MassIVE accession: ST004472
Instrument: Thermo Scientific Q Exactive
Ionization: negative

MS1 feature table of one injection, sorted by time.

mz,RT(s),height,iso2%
191.034,567,8.0e4,-
414.246,567,7.7e4,-
116.035,567,7.2e4,-
323.156,567,7.2e4,-
171.830,567,6.7e4,-
512.285,567,6.4e4,-
190.108,567,5.7e4,-
127.076,567,5.0e4,-
223.798,569,3.9e5,-
283.264,569,2.9e5,-
170.079,569,2.7e5,-
317.139,569,2.3e5,-
169.833,569,2.3e5,-
190.042,569,1.8e5,-
136.862,569,1.6e5,-
365.166,569,1.2e5,-
221.154,569,9.8e4,-
308.044,569,8.6e4,-
132.982,569,7.8e4,-
136.991,569,7.1e4,-
274.096,569,7.1e4,-
436.240,569,6.4e4,-
157.006,569,6.2e4,-
512.225,569,5.9e4,-
379.118,569,5.8e4,-
130.957,569,5.4e4,-
375.097,569,5.3e4,-
216.830,570,1.7e5,-
120.016,570,1.3e5,-
122.024,570,6.7e4,-
219.020,570,6.2e4,-
166.064,570,6.2e4,-
309.170,570,5.6e4,-
190.120,570,5.3e4,-
227.004,570,5.0e4,-
124.004,570,4.3e4,-
76.970,571,2.6e5,-
131.043,571,2.2e5,-
173.004,571,2.1e5,-
95.980,571,1.1e5,-
256.236,571,1.0e5,-
264.032,571,9.9e4,-
96.977,571,9.5e4,-
151.040,571,9.3e4,-
285.157,571,9.0e4,-
252.083,571,8.7e4,-
227.074,571,8.1e4,-
147.031,571,8.0e4,-
105.955,571,7.4e4,-
441.153,571,7.0e4,-
336.148,571,5.9e4,-
227.793,571,5.7e4,-
138.987,571,5.3e4,-
218.828,571,5.3e4,-
269.121,571,5.0e4,-
181.035,571,4.6e4,-
175.001,573,8.6e4,-
269.125,573,8.1e4,-
168.914,573,5.5e4,-
180.924,573,5.0e4,-
99.020,573,4.7e4,-
346.035,573,4.7e4,-
221.093,574,2.3e5,-
148.906,574,1.5e5,-
164.139,574,7.4e4,-
131.071,574,6.3e4,-
197.087,574,5.2e4,-
156.912,574,4.8e4,-
217.106,574,4.2e4,-
304.024,574,4.1e4,-
247.069,574,3.7e4,-
399.142,575,7.5e4,-
338.164,575,3.9e4,-
172.142,575,3.6e4,-
216.900,577,6.1e4,-
128.900,577,4.4e4,-
196.073,577,4.1e4,-
253.032,578,4.0e5,-
148.906,578,1.3e5,-
139.015,578,1.0e5,-
140.963,578,9.9e4,-
96.009,578,6.9e4,-
232.068,580,2.9e5,-
122.024,580,6.0e4,-
158.939,581,9.7e4,-
112.015,581,3.6e4,-
98.025,583,1.6e5,-
141.070,583,1.0e5,-
139.087,583,6.8e4,-
123.946,583,5.0e4,-
152.996,583,4.9e4,-
113.035,583,4.9e4,-
121.072,583,4.2e4,-
123.020,583,4.0e4,-
149.969,583,3.6e4,-
150.948,584,1.0e5,-
221.104,584,7.1e4,-
217.104,584,6.6e4,-
117.019,585,3.2e5,-
135.971,585,2.8e5,-
